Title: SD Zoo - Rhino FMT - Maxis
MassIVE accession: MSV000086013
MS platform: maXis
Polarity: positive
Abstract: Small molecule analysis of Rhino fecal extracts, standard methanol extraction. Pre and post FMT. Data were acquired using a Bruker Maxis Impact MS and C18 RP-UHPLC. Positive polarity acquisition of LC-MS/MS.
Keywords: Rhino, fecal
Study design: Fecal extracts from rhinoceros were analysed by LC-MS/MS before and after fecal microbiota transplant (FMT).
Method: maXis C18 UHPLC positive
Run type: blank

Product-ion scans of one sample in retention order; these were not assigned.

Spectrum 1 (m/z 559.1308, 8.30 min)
121.069/39
123.042/105
137.056/82
179.104/47
181.081/117
193.080/47
195.097/84
209.078/46
221.113/48
223.096/47
253.105/42
267.161/43
283.113/59
295.154/89
297.134/40
357.072/42
371.170/41
557.290/65
559.132/999

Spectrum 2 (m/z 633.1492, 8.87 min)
123.042/73
137.057/28
179.069/24
181.083/26
197.081/62
223.095/34
225.062/40
237.109/42
239.121/25
253.105/40
269.140/30
283.115/34
295.147/51
311.142/25
313.159/28
325.170/20
327.184/28
329.164/24
341.158/25
360.211/20
369.193/25
383.204/24
633.149/999

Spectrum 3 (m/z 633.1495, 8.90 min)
123.042/139
137.059/68
167.067/43
179.070/40
181.085/46
193.084/38
197.079/45
209.080/90
211.094/89
226.952/55
227.040/37
237.113/117
255.114/45
267.121/70
281.051/38
283.112/45
295.122/42
295.150/70
299.143/36
313.163/55
319.153/68
329.156/83
333.160/49
341.157/41
357.071/43
631.354/51
633.148/999

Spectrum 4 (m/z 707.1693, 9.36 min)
123.043/57
137.058/66
149.054/27
173.019/20
181.084/26
195.101/25
197.081/21
200.952/24
209.081/34
211.095/36
221.083/24
226.951/26
237.109/46
238.108/22
253.142/21
255.122/43
295.156/54
309.131/21
311.147/18
323.142/18
329.160/54
333.163/22
333.202/19
343.177/19
351.177/19
353.189/22
355.069/28
357.070/20
367.178/34
369.186/39
385.183/28
387.199/28
410.227/21
502.275/22
705.376/79
707.169/999

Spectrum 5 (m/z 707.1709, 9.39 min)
123.041/95
137.059/91
165.055/28
181.082/58
193.084/43
195.099/49
209.080/61
211.096/59
218.919/26
221.115/26
223.066/43
225.108/41
226.948/35
237.110/77
253.104/41
255.123/51
271.115/38
283.114/31
293.133/29
311.151/50
323.142/29
324.153/29
325.159/32
329.156/46
343.017/29
343.168/47
353.195/27
356.061/50
365.154/28
367.194/31
369.196/37
371.193/28
399.198/43
403.188/34
705.370/64
707.169/999

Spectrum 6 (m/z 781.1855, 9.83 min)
123.042/75
137.058/50
179.071/25
179.108/31
181.081/57
193.085/28
195.099/57
197.078/51
209.079/48
211.091/23
216.922/31
233.119/23
237.111/67
239.123/22
249.111/44
251.126/31
253.104/31
255.119/39
267.116/24
269.137/23
283.117/23
293.134/51
329.163/41
357.074/37
365.192/23
369.185/26
379.178/27
381.189/23
403.198/43
425.217/49
425.252/28
439.234/30
441.246/25
459.214/24
779.504/31
781.189/999

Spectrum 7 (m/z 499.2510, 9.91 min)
90.978/118
123.042/999
137.058/361
158.965/222
163.075/305
165.054/148
177.088/158
179.069/356
179.106/122
181.084/555
183.062/182
184.890/140
193.082/186
195.100/230
197.080/266
209.077/261
211.096/118
223.096/313
235.095/123
235.130/227
237.111/764
239.123/130
251.125/284
253.143/141
255.123/320
267.122/260
279.119/129
295.112/154
295.153/413
307.153/127
311.148/199
325.163/158
351.181/117
369.189/183
497.269/260
499.247/247

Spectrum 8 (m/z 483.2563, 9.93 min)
121.063/156
123.042/565
137.057/231
139.075/192
153.055/114
163.072/126
177.089/142
179.069/297
181.085/610
193.083/298
195.098/435
197.079/374
209.079/349
209.115/144
211.097/114
221.116/130
223.092/248
235.131/313
237.109/999
251.124/236
253.106/121
255.120/160
279.122/107
279.153/137
291.158/168
293.134/113
293.169/156
295.152/500
309.170/125
311.146/133
311.183/110
351.178/211
353.194/289
409.221/107
481.269/281
483.258/274

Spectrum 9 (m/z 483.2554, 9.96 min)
90.976/103
121.064/187
123.042/621
137.057/206
153.052/108
163.073/209
165.053/119
177.089/173
179.070/496
181.083/391
183.065/116
193.084/400
195.061/100
195.100/432
197.080/230
209.080/325
221.115/145
222.119/105
223.094/279
235.129/140
237.111/999
238.115/167
251.122/132
253.140/198
255.121/165
265.109/99
267.122/118
269.136/116
293.138/178
295.151/510
309.171/109
311.146/126
351.177/108
353.193/270
481.273/333
483.255/304

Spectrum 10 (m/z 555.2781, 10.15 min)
123.042/931
137.057/347
138.065/153
163.072/153
177.089/239
179.069/291
179.104/179
181.084/659
191.030/146
193.085/210
195.099/387
197.078/216
209.079/172
211.093/159
221.115/208
223.096/178
235.130/225
237.110/999
251.123/303
253.103/170
253.142/151
255.122/228
267.122/193
279.118/232
283.116/140
295.150/353
307.156/140
309.167/347
311.150/283
337.163/150
349.159/137
351.175/219
353.195/137
367.209/153
553.263/168
553.305/195

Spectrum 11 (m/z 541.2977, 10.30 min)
123.042/448
137.058/300
177.088/134
179.068/180
179.104/118
181.085/360
191.029/111
193.084/270
195.100/478
197.080/153
200.953/120
209.080/390
211.095/138
221.115/217
223.095/238
235.129/260
237.112/999
239.129/122
251.123/189
253.102/143
255.119/194
267.120/185
277.144/130
283.118/150
293.139/129
293.168/168
295.150/550
307.149/121
309.168/119
311.151/133
351.179/237
353.194/214
409.221/183
539.275/263
539.314/249
541.293/227

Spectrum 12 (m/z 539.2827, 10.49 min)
123.042/588
137.057/403
163.073/157
177.090/338
179.069/207
179.104/238
181.084/610
193.083/214
195.099/379
197.080/220
209.079/273
221.116/201
223.094/424
233.116/139
235.131/366
237.110/999
238.115/134
239.126/160
249.107/154
251.125/483
253.139/187
255.124/242
267.120/240
277.142/170
279.120/163
282.281/270
293.135/382
293.174/179
295.154/531
311.145/191
349.202/150
351.181/223
353.194/355
537.262/224
537.300/190
539.284/381

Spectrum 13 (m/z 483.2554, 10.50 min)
123.042/695
137.058/244
151.074/105
163.074/222
165.053/177
177.090/181
179.068/266
181.082/744
183.063/137
193.084/276
195.099/497
197.079/168
209.080/305
221.117/111
223.095/450
235.130/224
237.110/999
238.112/177
251.126/239
253.137/114
255.122/137
279.160/162
293.137/176
293.171/143
295.117/119
295.153/598
296.160/156
309.137/113
309.167/165
311.147/138
313.162/125
351.180/239
353.195/203
423.236/108
481.246/303
483.256/238

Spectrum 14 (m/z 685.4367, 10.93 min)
121.065/16
123.041/56
137.057/23
158.964/16
179.066/16
181.086/23
193.086/30
195.101/29
197.079/26
209.079/45
216.924/31
221.115/24
223.096/20
226.953/31
237.111/43
239.092/16
251.126/26
253.104/19
255.123/37
267.121/25
269.138/23
283.114/19
295.154/47
309.166/18
311.148/26
323.148/25
325.165/34
329.161/22
341.159/24
367.181/23
369.191/21
381.188/36
383.206/19
385.189/27
683.340/20
685.435/999

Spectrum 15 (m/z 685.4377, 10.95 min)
123.042/52
137.056/29
158.965/15
179.068/15
181.087/26
183.063/23
195.100/30
197.079/28
209.078/27
211.094/24
216.926/18
223.093/19
231.060/18
237.111/38
249.116/15
251.127/17
253.140/15
255.123/32
267.121/19
295.150/45
309.132/17
311.145/20
313.162/17
323.146/19
325.161/29
329.158/27
341.162/22
351.182/28
367.176/16
367.214/16
369.190/31
381.193/32
383.203/21
385.187/24
425.217/18
685.437/999

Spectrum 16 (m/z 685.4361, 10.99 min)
123.041/29
158.967/8
163.076/8
179.106/10
181.084/21
183.062/8
193.086/11
195.098/14
197.080/9
209.079/16
211.095/10
221.115/11
223.096/11
226.951/12
235.130/9
237.112/27
239.090/9
251.128/11
253.107/9
255.120/21
269.136/9
293.142/13
295.151/19
311.142/15
323.151/9
325.161/10
329.156/19
341.160/11
353.193/10
365.199/9
369.186/20
381.188/19
383.202/10
385.187/20
683.352/9
685.436/999

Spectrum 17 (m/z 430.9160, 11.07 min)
90.977/835
123.043/172
137.054/80
147.001/95
158.964/999
163.074/81
166.063/63
173.020/62
179.067/76
179.103/82
181.081/55
193.086/83
195.103/123
197.077/164
209.079/229
210.084/61
211.096/79
223.092/64
226.951/438
227.025/74
237.110/76
255.128/83
256.126/63
261.146/107
267.119/76
268.125/61
295.113/59
295.150/96
297.126/81
302.107/69
363.136/67
375.213/67
415.285/63
428.307/63
429.284/73
429.318/194

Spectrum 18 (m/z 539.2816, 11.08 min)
90.979/164
123.042/590
137.058/376
165.051/159
177.089/191
179.067/302
181.084/403
193.084/427
195.101/390
197.078/200
200.952/165
209.078/217
221.115/352
223.095/265
233.113/200
235.132/341
237.110/999
239.088/165
239.124/139
251.126/560
253.145/145
267.122/168
277.142/233
279.122/154
293.136/395
293.171/191
295.153/595
309.165/201
311.146/182
337.164/148
349.158/189
351.177/309
353.194/168
409.216/151
537.257/301
539.285/225

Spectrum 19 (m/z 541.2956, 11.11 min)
123.042/673
137.058/435
158.963/152
163.073/173
165.054/193
177.090/218
179.067/236
179.104/283
181.083/824
193.085/315
195.099/511
197.079/354
200.953/211
209.079/233
221.115/193
223.094/342
235.130/261
237.110/999
251.123/279
253.143/213
267.123/309
269.137/155
279.158/180
293.140/170
295.153/779
296.155/231
309.168/350
311.146/253
323.147/181
329.156/159
337.161/171
351.179/368
353.195/288
409.224/202
539.288/379
541.299/203

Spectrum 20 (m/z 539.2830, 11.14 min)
123.042/700
137.056/336
139.074/145
163.075/140
177.089/176
179.069/247
181.084/473
191.068/154
193.084/392
195.099/331
197.079/154
200.952/162
209.079/288
221.116/208
223.094/264
235.130/195
237.109/999
239.124/202
249.111/142
251.092/144
251.128/308
265.104/136
277.143/154
279.156/151
282.280/316
283.282/152
293.138/222
293.173/148
295.151/461
307.153/147
323.147/135
335.186/205
351.182/163
353.195/208
537.267/240
539.281/346

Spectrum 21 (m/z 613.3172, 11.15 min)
123.042/704
137.057/522
158.964/327
179.069/298
181.084/885
183.064/214
193.084/507
195.100/493
197.081/359
205.046/312
209.079/289
216.921/189
223.095/366
226.953/200
235.130/286
237.110/800
251.127/477
253.107/235
255.122/418
265.107/184
267.121/205
279.123/180
295.153/999
296.152/200
297.128/185
307.146/186
309.133/204
309.167/265
311.148/589
313.164/208
323.147/194
325.159/207
327.141/180
329.159/456
369.191/202
611.302/188

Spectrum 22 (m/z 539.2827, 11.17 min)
123.042/873
132.990/204
153.053/191
179.068/216
179.103/208
181.085/443
183.063/300
193.085/183
195.099/460
197.078/225
200.952/264
223.095/361
233.117/175
235.131/264
237.111/999
239.091/211
249.107/170
251.128/400
253.104/172
255.120/268
267.121/169
279.121/236
281.294/212
282.280/971
293.139/256
293.172/259
295.151/716
299.310/231
307.154/240
309.168/323
311.147/410
351.176/223
409.218/203
537.260/265
537.308/295
539.281/274

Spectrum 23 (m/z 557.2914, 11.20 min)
90.977/242
123.042/856
137.058/596
158.963/330
165.052/225
179.067/349
179.107/238
181.083/643
193.084/292
195.101/607
197.079/353
209.078/357
211.095/203
216.924/251
221.112/219
223.094/250
226.951/386
235.132/316
237.111/999
238.114/286
239.126/266
251.126/517
253.137/303
255.120/508
267.121/324
295.152/473
309.168/478
311.149/485
313.163/235
325.161/234
353.190/319
365.192/208
367.177/216
425.216/222
555.278/320
557.289/389

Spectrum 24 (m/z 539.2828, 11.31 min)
123.042/289
137.058/58
177.090/74
179.070/95
179.104/83
181.084/191
193.085/62
195.100/122
209.080/106
223.093/61
226.952/57
235.131/80
237.111/248
239.089/50
251.126/86
253.142/69
265.104/53
267.119/50
277.141/56
279.123/59
281.296/145
282.280/999
283.281/209
293.138/68
293.169/58
295.152/170
299.306/236
307.150/54
309.166/67
311.148/55
335.183/56
349.163/46
351.178/119
409.220/58
537.270/101
537.296/97

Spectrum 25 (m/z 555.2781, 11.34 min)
121.062/163
123.042/862
137.059/270
158.965/374
163.076/238
177.090/178
179.069/324
179.105/225
181.085/681
193.082/262
195.100/596
197.080/258
209.079/353
216.922/153
221.115/210
223.095/349
226.951/283
235.130/192
237.110/999
238.114/216
251.127/336
253.108/231
253.141/327
255.122/320
267.122/278
295.151/567
309.171/164
311.146/352
325.163/196
351.184/187
353.159/175
353.193/209
369.187/171
553.259/171
553.303/177
555.277/246

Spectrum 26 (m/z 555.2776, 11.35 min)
123.042/999
137.058/362
158.965/258
163.073/236
177.089/205
179.069/207
181.084/722
183.063/250
193.081/176
195.099/520
197.080/223
209.079/311
221.116/199
223.093/228
226.952/260
235.132/205
237.111/701
239.128/192
249.110/167
251.125/236
253.105/212
253.143/208
255.118/235
267.120/172
295.152/778
307.152/205
309.133/250
309.166/298
311.144/301
325.164/188
329.164/181
353.190/216
369.192/174
552.636/188
553.298/254
555.276/260

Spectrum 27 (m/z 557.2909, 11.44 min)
90.978/256
123.042/817
137.059/483
158.965/471
179.070/326
179.105/230
181.084/749
193.085/302
195.099/620
197.078/593
209.078/487
211.094/320
223.093/359
226.952/217
235.130/220
237.110/999
239.127/302
251.128/362
253.103/197
253.142/211
255.122/240
267.118/232
283.115/201
295.153/738
309.170/274
311.145/260
313.161/241
323.148/202
329.159/235
351.180/217
354.196/185
369.189/220
425.213/218
427.231/254
555.281/217
557.297/318

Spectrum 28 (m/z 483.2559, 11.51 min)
121.061/171
123.041/773
137.059/284
153.049/124
163.075/140
177.090/235
179.068/357
181.084/384
183.062/267
193.086/165
195.100/566
209.078/324
209.116/127
211.092/132
221.113/188
223.095/386
235.096/156
235.132/331
237.110/999
238.113/181
239.122/127
251.127/214
255.121/199
277.147/152
279.156/212
293.135/247
293.173/184
295.154/609
309.166/168
311.151/174
325.162/131
335.187/132
351.175/232
353.194/348
481.245/169
483.261/342

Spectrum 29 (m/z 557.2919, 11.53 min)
123.042/665
137.058/266
151.072/166
158.964/160
177.092/180
181.084/604
193.083/336
195.100/681
197.077/368
209.079/337
209.117/182
216.925/187
221.115/172
223.092/248
226.953/196
237.110/999
251.128/278
253.106/139
253.141/280
255.122/288
267.121/167
269.137/167
279.121/140
293.177/192
295.151/525
296.156/139
307.152/182
309.166/252
311.147/260
313.164/284
329.155/217
351.176/227
367.209/179
425.220/140
555.284/290
557.298/258

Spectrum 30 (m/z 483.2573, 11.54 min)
121.063/150
123.042/877
137.059/260
163.071/233
177.089/209
179.069/618
179.103/142
181.085/440
182.089/122
193.083/203
195.099/444
209.079/421
209.115/154
211.094/155
221.114/253
223.096/370
233.115/126
235.129/187
237.110/999
238.114/174
251.125/245
253.144/191
255.120/202
265.109/131
267.120/142
277.142/228
293.137/272
295.153/878
296.155/122
309.165/159
335.185/166
351.181/210
353.194/253
481.236/195
481.277/257
483.255/374

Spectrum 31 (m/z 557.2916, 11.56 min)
90.978/249
123.043/999
137.059/323
158.965/375
165.051/215
177.089/321
179.069/314
179.108/200
181.084/808
193.085/260
195.100/589
197.078/427
209.081/311
211.093/288
216.924/267
223.095/322
226.953/442
237.110/804
239.125/170
251.126/442
253.105/208
253.144/316
255.120/310
267.119/201
293.139/208
293.172/186
295.114/196
295.152/657
311.147/256
313.161/234
325.166/175
329.159/191
425.211/215
427.228/202
555.277/407
557.293/302

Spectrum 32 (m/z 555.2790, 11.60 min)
123.042/994
137.057/340
158.964/388
177.090/241
179.067/288
179.104/166
181.084/805
193.083/258
195.099/518
197.079/440
209.077/425
211.094/160
216.923/169
221.115/205
223.094/361
226.951/210
235.128/339
237.111/999
238.114/168
251.095/171
251.127/459
253.106/295
253.141/248
255.121/216
265.105/163
267.120/199
293.136/247
295.153/498
309.165/175
311.146/428
325.163/169
351.178/236
427.232/195
553.259/265
553.298/404
555.286/264

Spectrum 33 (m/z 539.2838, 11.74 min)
123.042/537
137.058/279
158.964/153
163.075/187
179.070/282
181.085/616
195.100/680
197.077/319
200.953/172
209.079/259
211.098/155
221.115/239
223.095/288
226.953/156
235.095/169
235.130/384
237.110/999
249.111/162
251.127/391
253.144/161
267.118/164
277.138/191
279.155/174
282.278/181
291.158/160
293.138/305
293.172/201
295.153/536
309.168/152
335.189/150
349.200/152
351.179/231
353.196/242
409.221/239
537.259/344
539.280/358

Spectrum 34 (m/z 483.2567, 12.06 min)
121.063/120
123.042/668
137.059/274
139.075/113
163.073/122
177.090/144
179.070/382
181.083/582
183.061/98
193.086/277
195.100/330
197.077/120
207.098/118
209.080/398
223.097/259
235.131/408
237.110/999
238.113/122
239.090/102
251.090/108
251.127/152
255.122/116
267.122/173
279.123/131
293.139/140
293.170/97
295.152/359
307.149/103
311.145/165
311.186/102
325.160/105
349.200/113
351.180/183
353.195/262
481.256/252
483.261/276

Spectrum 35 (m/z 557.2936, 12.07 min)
90.976/203
121.063/214
123.042/999
137.058/380
158.965/318
179.070/349
179.102/221
181.082/760
183.062/187
193.085/203
195.101/755
197.078/289
209.078/263
216.924/210
223.093/260
226.952/435
235.132/223
237.111/746
251.126/414
253.143/322
255.121/398
267.119/180
293.136/245
295.152/200
297.128/180
309.136/186
309.171/202
311.146/326
313.162/249
325.163/221
367.171/169
367.210/240
369.187/212
555.274/274
555.304/268
557.292/319
